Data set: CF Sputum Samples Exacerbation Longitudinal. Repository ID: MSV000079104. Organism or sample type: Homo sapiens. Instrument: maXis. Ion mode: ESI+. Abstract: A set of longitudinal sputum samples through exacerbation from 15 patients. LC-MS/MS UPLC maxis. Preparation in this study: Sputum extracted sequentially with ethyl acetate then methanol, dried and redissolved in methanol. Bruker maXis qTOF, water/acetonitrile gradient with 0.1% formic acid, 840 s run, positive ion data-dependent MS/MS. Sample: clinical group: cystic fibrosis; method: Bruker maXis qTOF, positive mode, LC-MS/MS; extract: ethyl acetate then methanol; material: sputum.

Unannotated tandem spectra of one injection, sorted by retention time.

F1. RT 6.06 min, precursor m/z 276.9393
99.9862[53]; 104.1054[47]; 105.0681[40]; 109.1045[62]; 112.9896[49]; 114.0338[54]; 116.9296[83]; 118.9201[74]; 124.9967[42]; 126.0000[43];
135.0842[94]; 136.9536[54]; 150.9664[44]; 151.0667[48]; 152.9536[50]; 160.0816[40]; 160.9919[47]; 162.9448[40]; 170.0578[57]; 170.9555[41];
173.0163[42]; 176.9441[43]; 180.9213[42]; 184.0939[51]; 188.9674[100]; 198.9615[53]; 200.9230[55]; 201.0556[42]; 204.0609[50]; 211.8989[66];
212.9315[59]; 224.1310[52]; 231.9323[51]; 232.9308[47]; 236.9449[46]; 260.9058[58]

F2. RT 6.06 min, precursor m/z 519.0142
104.1067[32]; 141.0905[6]; 150.1215[6]; 184.0750[100]; 184.8183[6]; 185.0787[6]; 197.0796[6]; 214.9196[6]; 258.1163[5]; 317.0828[5];
337.2756[6]; 344.8728[6]; 373.3875[7]; 381.9659[6]; 391.1809[5]; 395.4832[6]; 434.8597[14]; 438.8196[5]; 440.3134[7]; 441.2452[6];
442.4857[8]; 443.2607[5]; 450.8494[6]; 451.4890[7]; 454.8813[5]; 457.2487[6]; 472.8472[8]; 474.0701[5]; 480.4788[7]; 484.2992[6];
498.4993[7]; 501.8072[5]; 502.3352[12]; 503.3330[9]; 507.5209[8]; 517.0026[5]

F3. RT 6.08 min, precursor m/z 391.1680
104.1095[43]; 116.9296[51]; 124.0085[34]; 136.9311[100]; 149.0262[35]; 150.0240[38]; 154.9389[54]; 164.0900[39]; 172.9449[38]; 204.9317[44];
209.0664[48]; 218.9678[45]; 248.0331[42]; 254.8622[47]; 262.9124[48]; 273.1099[36]; 282.0255[62]; 288.8173[44]; 288.8883[49]; 294.8964[55];
310.9148[36]; 311.9232[37]; 312.8866[48]; 316.8796[39]; 319.2091[45]; 320.8540[41]; 327.8828[47]; 327.9333[45]; 330.9278[36]; 331.3081[41];
332.4030[52]; 343.2227[37]; 354.8864[40]; 359.8791[36]; 368.8864[37]; 386.8812[43]

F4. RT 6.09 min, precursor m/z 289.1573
118.9201[37]; 131.0219[57]; 136.9315[100]; 154.9419[45]; 160.9238[41]; 162.9473[49]; 163.0159[42]; 164.9962[36]; 168.9333[34]; 172.9535[56];
177.0322[91]; 179.0044[48]; 184.0723[60]; 184.9184[38]; 192.9539[60]; 198.9526[48]; 199.0065[42]; 204.1462[35]; 206.9023[48]; 210.9683[53];
211.9018[37]; 218.9648[38]; 219.0856[44]; 222.9586[46]; 224.9153[46]; 227.1894[38]; 227.9069[58]; 228.9838[41]; 229.9515[51]; 246.9936[41];
253.8909[42]; 254.9449[50]; 260.9058[63]; 272.9093[36]; 273.1296[35]; 280.0870[44]

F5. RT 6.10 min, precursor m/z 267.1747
94.0646[15]; 98.9850[100]; 99.9782[5]; 109.1045[17]; 110.9793[14]; 113.0943[14]; 114.0338[13]; 120.9251[14]; 128.0141[15]; 131.0014[11];
133.0667[18]; 134.9440[12]; 135.0758[6]; 136.9319[22]; 151.0104[9]; 154.9424[14]; 160.0161[17]; 162.9371[10]; 166.0665[15]; 172.9587[16];
176.8991[13]; 176.9837[13]; 180.0097[5]; 181.1007[4]; 190.9605[24]; 191.9392[15]; 201.8663[10]; 202.9224[11]; 212.9257[11]; 220.9306[13];
222.9200[16]; 230.9289[14]; 231.1028[13]; 246.9342[10]

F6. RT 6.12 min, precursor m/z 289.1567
104.1054[37]; 113.9658[33]; 115.9610[48]; 130.0283[58]; 131.0401[45]; 136.9298[100]; 136.9908[55]; 147.0816[59]; 152.9529[50]; 154.9443[46];
172.9504[53]; 173.0137[52]; 177.0897[39]; 184.9266[48]; 186.9510[37]; 190.9643[31]; 192.8999[33]; 195.1731[33]; 195.9162[58]; 195.9719[56];
202.9054[32]; 213.1697[33]; 214.9576[33]; 221.0460[43]; 224.9242[51]; 232.9368[35]; 233.0948[40]; 238.9160[59]; 239.0545[33]; 249.9362[49];
258.0110[42]; 262.9414[36]; 265.0367[32]; 265.1404[49]; 277.1670[37]; 286.8960[42]

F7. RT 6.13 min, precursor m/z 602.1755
133.0894[8]; 135.0052[8]; 140.0640[8]; 148.0947[7]; 158.9681[8]; 185.1025[9]; 197.0991[8]; 203.0075[10]; 263.1484[8]; 275.1462[8];
281.1520[8]; 319.1719[13]; 339.2852[8]; 340.2867[9]; 346.1602[7]; 351.1361[8]; 359.1621[7]; 393.1712[8]; 395.1448[100]; 396.1460[31];
397.1422[46]; 398.1445[13]; 402.1682[8]; 414.1416[8]; 415.1486[7]; 431.1962[8]; 438.1445[7]; 450.7987[9]; 471.1881[8]; 471.1944[18];
486.8120[9]; 507.1607[44]; 508.1634[23]; 509.1608[21]; 511.9108[9]; 578.2692[8]

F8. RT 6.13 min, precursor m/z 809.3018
184.0679[29]; 197.0824[15]; 208.0059[16]; 234.1077[14]; 241.0959[18]; 271.0221[18]; 284.1787[15]; 288.2054[13]; 288.9289[34]; 289.1564[100];
290.1600[44]; 292.2298[17]; 294.1347[19]; 307.1574[25]; 395.1324[15]; 415.1953[18]; 507.1512[21]; 508.1578[14]; 543.1412[19]; 567.0962[11];
583.4014[14]; 609.7709[23]; 618.7381[12]; 625.5090[16]; 636.0706[22]; 640.7521[14]; 645.0717[11]; 652.7930[15]; 657.0764[17]; 658.8171[19];
685.7104[18]; 696.7823[11]; 706.7466[16]; 712.9026[15]; 741.7017[16]; 750.5464[13]

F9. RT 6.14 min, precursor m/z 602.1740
140.0758[9]; 173.0948[10]; 188.0949[11]; 193.1239[13]; 205.1255[10]; 220.0411[13]; 249.1345[12]; 250.1470[11]; 277.1611[10]; 280.1004[11];
301.1582[24]; 304.1407[10]; 319.1662[18]; 342.3052[11]; 363.9187[10]; 379.1357[10]; 395.1406[100]; 396.1457[20]; 397.1467[28]; 398.1631[10];
398.2148[11]; 413.1544[10]; 414.1578[14]; 431.1201[16]; 448.8739[10]; 460.2581[10]; 471.1789[14]; 492.1309[11]; 507.1621[62]; 508.1589[22];
509.1613[12]; 510.1586[18]; 523.1251[10]; 523.2982[13]; 543.1276[15]; 545.1401[11]

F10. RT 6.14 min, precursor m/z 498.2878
98.9827[20]; 105.1109[8]; 106.0510[19]; 111.1156[11]; 116.0682[9]; 155.0142[18]; 165.0780[11]; 173.0235[10]; 184.0750[100]; 222.9110[12];
259.1183[10]; 310.9241[7]; 313.2762[53]; 314.2787[22]; 315.1049[8]; 326.2685[13]; 327.2799[10]; 331.8227[11]; 334.3907[10]; 334.8895[8];
347.2237[9]; 350.9048[7]; 365.8576[11]; 372.8878[10]; 374.0454[9]; 376.8335[8]; 379.1202[8]; 386.8552[7]; 393.2501[8]; 397.8654[11];
399.8487[9]; 400.8004[10]; 428.3312[7]; 429.8071[12]; 441.2912[7]; 478.3309[9]

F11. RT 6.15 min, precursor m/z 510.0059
184.0777[100]; 191.1954[21]; 264.9396[27]; 360.7933[26]; 371.9238[23]; 372.8071[24]; 375.1972[26]; 376.8721[25]; 389.8791[28]; 392.8911[19];
398.8346[20]; 404.8748[25]; 411.8767[18]; 413.1661[20]; 417.8029[27]; 422.7847[25]; 428.1729[20]; 431.3144[37]; 432.8492[22]; 439.1991[21];
439.2700[22]; 443.1913[20]; 446.1289[21]; 446.1920[19]; 446.2803[21]; 447.8372[19]; 448.8992[35]; 449.0131[19]; 449.2029[24]; 460.0361[35];
460.1941[25]; 462.8834[19]; 466.4614[26]; 478.7659[22]; 507.3416[22]; 508.3404[48]

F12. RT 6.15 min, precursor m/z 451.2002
109.1025[31]; 185.0754[35]; 219.2241[40]; 247.9548[35]; 257.2444[34]; 263.1415[45]; 271.1138[39]; 271.2056[31]; 276.9980[38]; 277.1603[33];
292.8596[42]; 332.2216[34]; 332.8531[32]; 332.9692[36]; 351.1583[51]; 353.1340[36]; 357.1621[38]; 359.1847[45]; 367.1111[34]; 367.8359[38];
368.9093[42]; 369.1769[40]; 370.1465[36]; 370.8920[49]; 375.8683[34]; 376.8605[35]; 378.3843[36]; 380.0702[41]; 387.1646[38]; 398.8863[38];
399.0015[36]; 405.1679[100]; 407.1525[32]; 420.1738[54]; 421.1371[36]; 426.1510[44]

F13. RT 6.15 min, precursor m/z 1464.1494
365.1499[36]; 375.2589[16]; 507.1668[12]; 509.1767[38]; 543.1425[81]; 544.1482[50]; 545.1249[62]; 546.1370[100]; 546.7092[24]; 547.1467[40];
548.3065[22]; 561.1450[30]; 943.0029[10]; 943.7792[42]; 944.0053[85]; 945.0103[38]; 945.0636[14]; 945.1431[14]; 945.9693[24]; 1252.0394[24];
1284.4285[38]; 1335.4088[17]; 1342.0863[26]; 1345.4056[38]

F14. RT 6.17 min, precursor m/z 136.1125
97.9564[31]; 106.9656[25]; 108.0304[4]; 110.9755[21]; 115.9703[100]; 116.9305[17]; 118.9179[15]; 121.0887[84]; 124.9722[25]; 133.9784[52];
134.1042[26]; 136.1153[41]

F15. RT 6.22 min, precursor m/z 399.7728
91.0528[34]; 180.9588[27]; 201.1487[36]; 224.0982[26]; 237.1014[26]; 260.9283[34]; 269.3014[28]; 295.2006[36]; 296.2991[100]; 297.3036[45];
306.9376[39]; 311.1465[36]; 312.8802[33]; 317.9232[31]; 321.2072[58]; 324.3463[38]; 328.8818[33]; 331.2207[34]; 335.0097[26]; 335.3850[34];
338.1021[27]; 338.1424[32]; 338.9187[27]; 339.2164[52]; 339.9160[28]; 340.2369[43]; 346.9122[29]; 347.1235[30]; 350.8638[28]; 356.1285[31];
356.8800[28]; 366.8594[37]; 368.8749[35]; 374.0339[35]; 374.9120[27]; 380.8971[27]

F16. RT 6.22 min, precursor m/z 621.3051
107.9683[18]; 146.0793[18]; 195.0981[17]; 203.0455[26]; 204.0125[23]; 237.1290[19]; 261.1244[19]; 283.0235[33]; 284.0190[40]; 288.9323[17];
339.2879[22]; 339.3292[26]; 340.3051[22]; 415.9702[18]; 441.2457[100]; 448.2627[20]; 458.8459[17]; 464.7737[21]; 467.2139[20]; 470.1653[17];
474.7940[19]; 477.2213[17]; 477.9855[21]; 479.7985[22]; 485.8157[23]; 506.8352[19]; 516.9302[20]; 526.7999[21]; 541.0699[18]; 558.0190[18];
562.7679[18]; 584.7867[20]; 586.4482[21]; 603.3304[23]; 619.4462[17]; 621.2975[51]

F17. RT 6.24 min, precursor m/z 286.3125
104.1046[28]; 112.9906[13]; 114.9175[16]; 136.0096[16]; 136.9316[23]; 144.9341[14]; 150.0678[13]; 155.0422[15]; 160.9869[21]; 162.9415[15];
180.9044[15]; 182.9911[18]; 184.0719[14]; 192.9109[18]; 195.9469[14]; 198.9178[13]; 198.9718[40]; 206.8837[13]; 210.9728[14]; 214.9021[15];
215.8865[17]; 216.9229[21]; 224.8944[14]; 225.8893[15]; 228.9868[28]; 232.9034[15]; 245.0862[13]; 251.9223[19]; 252.9486[16]; 253.9385[19];
268.3023[100]; 269.3057[46]; 269.9194[17]; 270.1741[16]; 270.3214[14]; 280.9337[14]

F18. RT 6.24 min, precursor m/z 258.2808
98.0573[21]; 110.0671[17]; 115.9696[23]; 118.9235[54]; 136.9302[52]; 140.9180[17]; 154.9430[23]; 170.0968[15]; 172.9541[20]; 173.0556[19];
177.9064[17]; 180.9213[24]; 181.0231[17]; 182.9158[21]; 188.9729[19]; 190.9643[18]; 192.9496[16]; 198.9234[44]; 200.9310[46]; 210.9353[16];
216.9258[27]; 218.9376[59]; 219.9200[20]; 228.9868[21]; 229.9455[22]; 230.9409[17]; 234.9413[88]; 234.9677[15]; 235.9454[20]; 236.9479[100];
237.9265[18]; 238.8822[20]; 239.7596[15]; 244.9305[16]; 252.9505[38]; 254.9589[57]

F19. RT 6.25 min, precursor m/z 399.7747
95.0904[44]; 121.0959[35]; 132.9172[33]; 161.0652[47]; 163.0133[46]; 197.9746[41]; 276.8987[33]; 287.3108[43]; 292.1074[44]; 296.3047[34];
297.3008[88]; 300.9214[39]; 305.1272[58]; 307.1190[41]; 308.9073[32]; 309.8805[43]; 314.8717[37]; 314.9176[34]; 317.9729[46]; 321.3889[48];
322.0565[50]; 322.2279[35]; 325.1605[33]; 327.8792[36]; 328.8710[36]; 329.8968[39]; 331.2196[76]; 337.8424[35]; 337.9009[58]; 339.2239[68];
340.2161[33]; 357.1501[93]; 366.8671[45]; 368.8902[100]; 372.8724[34]; 380.3185[37]

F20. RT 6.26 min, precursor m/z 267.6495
98.9897[6]; 102.9278[5]; 104.1077[22]; 105.1115[9]; 109.1056[5]; 112.0870[5]; 112.9918[28]; 121.0202[9]; 125.0024[11]; 129.0203[5];
130.0274[6]; 131.0035[15]; 136.9330[18]; 139.0305[5]; 149.0336[5]; 158.0400[9]; 162.9504[15]; 166.0621[8]; 180.9587[20]; 184.0756[100];
186.9102[5]; 192.9570[17]; 198.9689[7]; 208.0059[5]; 210.9708[19]; 212.1481[5]; 214.9663[6]; 216.9812[6]; 224.1054[11]; 226.0275[6];
228.9819[15]; 240.0339[6]; 241.1484[5]; 242.0703[5]; 244.0297[5]; 265.1340[6]

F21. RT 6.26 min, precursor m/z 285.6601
104.1069[25]; 105.1089[9]; 109.0992[9]; 112.9928[100]; 124.9988[18]; 131.0028[13]; 136.9314[12]; 139.1117[9]; 150.0508[10]; 154.9414[11];
158.0393[8]; 162.9496[31]; 163.0166[9]; 176.9573[8]; 180.9565[12]; 184.0749[85]; 192.9592[20]; 198.9695[8]; 210.9691[33]; 221.9250[8];
222.0269[13]; 228.9810[13]; 240.1241[8]; 244.0299[8]; 244.9233[10]; 254.9967[16]; 258.0492[8]; 260.9315[10]; 262.9284[19]; 268.3013[62];
269.3057[21]; 269.9278[10]; 277.1570[8]

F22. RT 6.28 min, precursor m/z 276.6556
99.9882[27]; 104.1095[51]; 112.9927[76]; 136.9351[27]; 137.9312[27]; 140.9605[27]; 152.9487[56]; 158.0349[40]; 167.0390[34]; 168.9954[29];
173.9390[37]; 180.9498[48]; 181.9427[28]; 184.0747[100]; 185.0754[28]; 185.9021[36]; 192.9612[56]; 198.9339[25]; 198.9604[31]; 210.9730[68];
217.9676[28]; 226.0180[31]; 228.9836[45]; 230.9606[44]; 231.9325[29]; 235.0435[28]; 240.0351[32]; 240.9414[27]; 241.0093[31]; 252.9690[25];
255.0084[27]; 270.9238[28]; 274.8987[27]

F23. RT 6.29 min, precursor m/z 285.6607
104.1097[23]; 112.9931[59]; 125.0011[28]; 131.0010[42]; 136.9303[14]; 158.0394[29]; 162.9478[34]; 172.0412[14]; 180.9608[21]; 181.0284[14];
184.0751[100]; 197.0013[14]; 198.9685[24]; 203.9045[14]; 208.9657[13]; 210.9728[14]; 222.0212[15]; 226.0149[18]; 229.9907[15]; 236.9973[16];
240.0352[22]; 240.1001[21]; 255.0005[17]; 256.1264[14]; 264.9266[13]; 268.1563[14]; 268.3046[64]; 269.3014[17]; 269.9199[32]; 270.9271[13];
272.0551[13]; 281.9420[14]

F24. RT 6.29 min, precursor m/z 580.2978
104.1075[100]; 180.9570[9]; 210.9728[8]; 211.1145[10]; 236.9942[10]; 254.0020[8]; 264.0301[10]; 296.0595[10]; 298.0765[10]; 313.2845[10];
316.9446[10]; 359.1093[11]; 362.3714[9]; 387.1527[11]; 406.1091[16]; 412.8385[9]; 418.9468[13]; 419.1912[10]; 423.0384[11]; 430.3312[14];
437.1958[20]; 449.1986[15]; 459.9294[8]; 461.2108[8]; 475.2169[22]; 478.2588[30]; 479.2628[9]; 482.7412[16]; 483.2398[11]; 485.7368[8];
517.7858[10]; 534.2906[26]; 535.3356[8]; 559.2279[12]; 577.4416[11]; 580.2963[12]

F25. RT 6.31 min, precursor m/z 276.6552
104.1082[52]; 112.9969[53]; 117.9995[64]; 118.9244[63]; 131.0059[60]; 132.9012[45]; 133.0641[50]; 140.0405[65]; 152.9525[44]; 163.0387[63];
170.9660[44]; 180.9503[50]; 184.0750[84]; 186.9048[54]; 187.9211[61]; 198.9279[96]; 198.9700[45]; 199.9762[50]; 205.9815[52]; 212.9286[70];
212.9500[100]; 216.9141[57]; 219.9377[57]; 228.9597[60]; 230.9243[49]; 230.9526[77]; 232.1872[59]; 234.9032[55]; 235.9169[53]; 237.2240[48];
245.2047[61]; 250.9440[66]; 255.9564[55]; 260.1220[65]; 262.0450[62]; 262.3253[53]

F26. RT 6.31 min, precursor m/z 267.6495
103.9917[24]; 104.1072[29]; 112.9920[49]; 118.9212[21]; 136.9314[27]; 139.0319[26]; 147.0358[22]; 148.0341[24]; 149.0140[21]; 160.9162[21];
161.9580[19]; 173.9705[19]; 180.9454[24]; 184.0737[100]; 185.0781[19]; 186.9021[28]; 192.9585[59]; 195.9496[40]; 202.9196[20]; 208.0088[22];
209.0923[33]; 210.9728[30]; 211.9076[37]; 212.1481[32]; 213.9608[25]; 224.1101[23]; 226.9333[29]; 228.9265[29]; 229.9364[25]; 231.9598[33];
237.9541[22]; 240.0247[19]; 249.9393[31]; 260.9218[31]; 262.9704[22]

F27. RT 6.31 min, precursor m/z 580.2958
104.1073[40]; 160.0992[34]; 184.0696[34]; 198.9671[34]; 229.1585[28]; 240.9136[32]; 249.9834[33]; 254.9957[33]; 261.0440[37]; 294.9955[41];
301.2080[43]; 330.9061[36]; 337.1660[29]; 367.0806[46]; 371.1680[37]; 396.8498[34]; 431.1904[33]; 437.1911[29]; 437.9779[33]; 448.8613[33];
449.2103[28]; 463.2217[31]; 472.8205[31]; 475.2262[56]; 476.2434[30]; 478.2638[100]; 479.2581[29]; 486.8076[31]; 498.2691[29]; 514.8192[36];
518.2704[32]; 529.2379[32]; 532.2961[30]; 534.3019[48]; 534.3291[29]; 540.7968[36]

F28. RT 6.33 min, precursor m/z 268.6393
98.9837[31]; 104.1075[28]; 105.1109[31]; 112.9914[81]; 117.9995[31]; 118.9230[29]; 133.1054[27]; 136.9335[100]; 149.0991[26]; 153.9619[38];
154.9462[32]; 156.9794[30]; 163.9370[27]; 170.9258[37]; 175.9580[27]; 182.0071[31]; 182.1226[33]; 184.0757[72]; 185.9103[26]; 192.9674[39];
203.0160[28]; 203.0415[27]; 210.9662[64]; 212.9576[25]; 213.9579[25]; 214.9371[24]; 218.0293[38]; 224.9421[29]; 226.0060[31]; 226.9375[48];
228.9848[29]; 230.9001[25]; 239.9322[34]; 244.0716[28]; 261.1791[26]

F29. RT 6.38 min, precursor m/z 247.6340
118.9214[50]; 124.9344[41]; 127.1127[44]; 128.9842[29]; 131.0037[39]; 136.9326[31]; 149.0116[59]; 161.9605[44]; 176.9097[44]; 180.9213[28];
180.9508[47]; 182.9373[100]; 184.9345[42]; 184.9540[40]; 200.9456[42]; 203.1464[48]; 206.9338[30]; 212.9199[33]; 214.9663[56]; 220.9808[41];
227.0994[23]; 239.9353[41]; 240.9421[48]

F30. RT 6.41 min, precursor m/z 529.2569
98.9877[12]; 104.1073[13]; 121.1003[11]; 132.0879[13]; 163.0337[12]; 171.1184[13]; 173.0414[23]; 198.9779[80]; 199.9819[13]; 214.9933[67];
216.9839[43]; 234.9964[25]; 238.9837[12]; 241.0031[13]; 242.9970[12]; 253.0091[12]; 291.0218[30]; 298.8810[12]; 313.2795[21]; 314.2787[12];
367.9161[13]; 372.3806[16]; 381.3866[15]; 398.1433[12]; 400.1831[13]; 400.7128[16]; 420.3329[12]; 428.8322[14]; 437.2075[100]; 448.0436[12];
448.8613[12]; 454.2091[12]; 487.7565[15]; 526.7913[13]; 527.3438[14]; 529.2536[34]
